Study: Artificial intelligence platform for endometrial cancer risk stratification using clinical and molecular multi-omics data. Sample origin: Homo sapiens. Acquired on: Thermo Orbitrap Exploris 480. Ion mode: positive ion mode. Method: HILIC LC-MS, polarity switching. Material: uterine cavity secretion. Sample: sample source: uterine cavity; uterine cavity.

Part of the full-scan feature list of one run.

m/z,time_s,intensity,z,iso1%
574.317,223,6.5e5,-,-
330.279,223,5.4e5,-,-
664.837,223,4.7e5,-,-
416.337,224,2.8e6,1,24
532.374,224,1.0e6,-,-
635.393,224,9.2e5,-,-
71.490,224,6.6e5,-,-
580.398,224,5.3e5,-,-
312.217,224,4.9e6,1,19
340.293,224,1.1e6,-,-
546.256,224,5.9e5,-,-
362.277,224,5.7e5,-,-
481.233,224,5.5e5,-,-
516.305,225,2.3e6,1,27
540.248,225,2.2e6,1,27
462.298,225,1.8e6,1,23
414.321,225,1.7e6,1,37
520.281,225,1.7e6,1,25
532.280,225,1.4e6,-,-
457.232,225,6.2e5,-,-
71.546,225,4.7e5,-,-
468.308,225,5.1e6,1,24
341.305,225,3.8e6,1,24
653.871,225,3.1e6,2,59
645.884,225,1.2e6,2,66
664.335,225,8.4e5,1,46
542.264,225,7.5e5,-,-
310.311,225,7.5e5,-,-
71.490,225,7.1e5,-,-
449.959,225,6.1e5,-,-
562.230,225,4.9e5,-,-
504.342,226,4.4e6,1,29
339.289,226,3.9e6,-,-
520.316,226,2.2e6,1,34
518.267,226,1.8e6,1,21
337.274,226,1.7e6,1,30
634.893,226,1.6e6,1,26
479.229,226,1.5e6,1,30
490.291,226,1.4e6,1,31
297.124,226,1.1e6,1,34
506.264,226,8.0e5,-,-
445.269,226,6.9e5,-,-
308.295,226,6.4e5,-,-
85.028,226,6.0e5,-,-
161.071,226,5.4e5,-,-
584.371,226,5.2e5,-,-
198.076,226,5.0e5,-,-
412.306,227,3.6e6,1,26
500.275,227,2.4e6,1,26
300.217,227,1.7e6,1,17
583.255,227,1.1e6,1,27
516.248,227,9.5e5,-,-
283.108,227,8.4e5,-,-
347.160,227,8.1e5,-,-
492.248,227,8.0e5,1,36
468.343,227,6.6e5,-,-
302.064,227,6.2e5,-,-
522.257,227,6.2e5,-,-
321.144,227,6.1e5,-,-
172.097,227,5.5e5,-,-
418.143,227,5.1e5,-,-
282.279,227,5.1e5,-,-
675.884,227,3.9e6,2,64
313.274,227,3.0e6,1,30
656.906,227,1.6e6,2,58
289.118,227,9.2e5,-,-
73.936,227,7.1e5,-,-
275.143,227,5.2e5,-,-
315.134,228,3.2e6,1,18
476.275,228,2.8e6,1,24
436.282,228,1.0e6,-,-
85.029,228,9.9e5,-,-
410.290,228,9.1e5,-,-
686.348,228,8.9e5,2,92
678.361,228,7.9e5,2,66
229.144,228,6.2e5,-,-
443.949,228,5.9e5,3,96
388.306,229,2.8e6,1,20
667.897,229,1.6e6,2,57
452.277,229,1.2e6,1,38
498.257,229,1.0e6,-,-
449.624,229,9.2e5,-,-
514.231,229,7.0e5,-,-
458.958,229,6.6e5,-,-
697.897,229,4.1e6,2,60
414.300,229,3.3e6,1,29
386.290,229,2.1e6,-,-
678.919,229,1.1e6,2,84
432.311,229,6.3e5,-,-
472.303,229,4.7e5,-,-
699.401,230,5.8e5,-,-
135.092,231,1.8e6,-,-
464.298,231,1.7e6,3,77
698.899,231,1.6e6,-,-
155.129,231,1.5e6,-,-
174.103,231,1.4e6,-,-
384.274,231,1.2e6,-,-
700.374,231,9.0e5,2,75
440.314,231,7.2e5,-,-
76.382,231,6.8e5,-,-
711.451,231,6.6e5,-,-
277.212,231,6.6e5,-,-
76.438,231,4.9e5,-,-
689.910,231,2.0e6,2,53
708.362,231,1.1e6,2,65
458.624,231,1.1e6,-,-
473.299,232,1.1e6,3,84
730.375,232,1.0e6,2,76
722.387,232,7.8e5,2,86
78.884,232,4.7e5,-,-
719.910,233,3.9e6,2,70
493.650,233,2.8e6,3,83
478.975,233,2.7e6,3,80
269.088,233,2.2e6,-,-
711.923,233,2.0e6,2,56
116.107,233,1.9e6,-,-
733.936,233,1.2e6,2,72
700.932,233,1.1e6,2,65
373.306,233,1.1e6,-,-
487.975,233,1.1e6,3,73
764.939,233,9.8e5,-,-
581.132,233,8.2e5,-,-
752.388,233,7.6e5,2,82
744.400,233,7.3e5,2,62
78.828,233,7.0e5,-,-
138.043,233,6.4e5,-,-
559.151,233,4.4e6,1,26
741.923,233,3.2e6,2,79
603.115,233,9.6e5,-,-
619.089,233,6.9e5,-,-
562.349,233,6.3e5,-,-
81.274,233,5.4e5,-,-
329.026,234,1.3e6,-,-
540.366,235,3.3e6,1,30
313.052,235,1.9e6,-,-
175.071,235,1.2e6,-,-
286.140,235,1.1e6,-,-
101.107,235,8.0e5,-,-
575.125,235,7.6e5,-,-
508.326,235,2.6e6,1,13
763.936,235,2.5e6,-,-
722.945,235,1.3e6,2,83
81.274,235,8.9e5,-,-
246.124,235,7.8e5,-,-
217.155,235,7.3e5,-,-
141.139,235,7.3e5,-,-
502.985,235,6.8e5,3,51
81.329,235,6.3e5,-,-
360.274,236,2.8e6,1,23
159.028,236,1.7e6,-,-
332.096,236,1.0e6,-,-
777.960,236,6.2e5,1,58
358.259,237,1.8e6,1,19
138.055,237,1.6e6,-,-
288.254,237,8.8e5,-,-
127.098,237,5.7e5,-,-
508.660,237,2.3e6,3,46
764.438,237,1.6e6,1,27
274.202,237,1.3e6,-,-
744.958,237,1.2e6,2,85
212.092,237,1.1e6,-,-
755.948,237,1.1e6,2,49
83.720,237,8.8e5,-,-
502.650,237,8.5e5,-,-
83.775,237,6.9e5,-,-
240.102,238,2.7e6,1,17
785.949,238,2.0e6,1,41
334.274,238,1.1e6,1,27
86.166,238,7.3e5,-,-
517.326,238,6.8e5,3,98
586.406,238,6.6e5,1,50
86.221,238,5.7e5,-,-
532.335,238,5.2e5,-,-
766.971,239,1.0e6,2,78
188.128,239,5.6e5,-,-
523.001,239,3.2e6,3,72
534.317,239,3.1e6,1,25
246.134,239,1.0e6,-,-
247.013,239,7.8e5,-,-
130.065,239,5.4e5,-,-
537.676,240,3.0e6,1,23
550.290,240,1.6e6,1,34
786.451,240,1.5e6,2,56
299.139,240,1.1e6,-,-
130.086,240,4.7e5,-,-
102.091,241,2.3e6,-,-
263.197,241,2.1e6,1,14
128.071,241,1.9e6,-,-
186.113,241,1.5e6,1,11
192.159,241,1.2e6,-,-
163.050,241,9.9e5,-,-
788.984,241,7.6e5,2,86
532.001,241,7.5e5,-,-
88.611,241,6.2e5,-,-
88.667,241,5.2e5,-,-
820.514,241,4.6e6,1,15
821.015,241,1.9e6,-,-
808.464,241,1.8e6,2,50
85.065,241,1.0e6,-,-
630.432,241,7.5e5,1,42
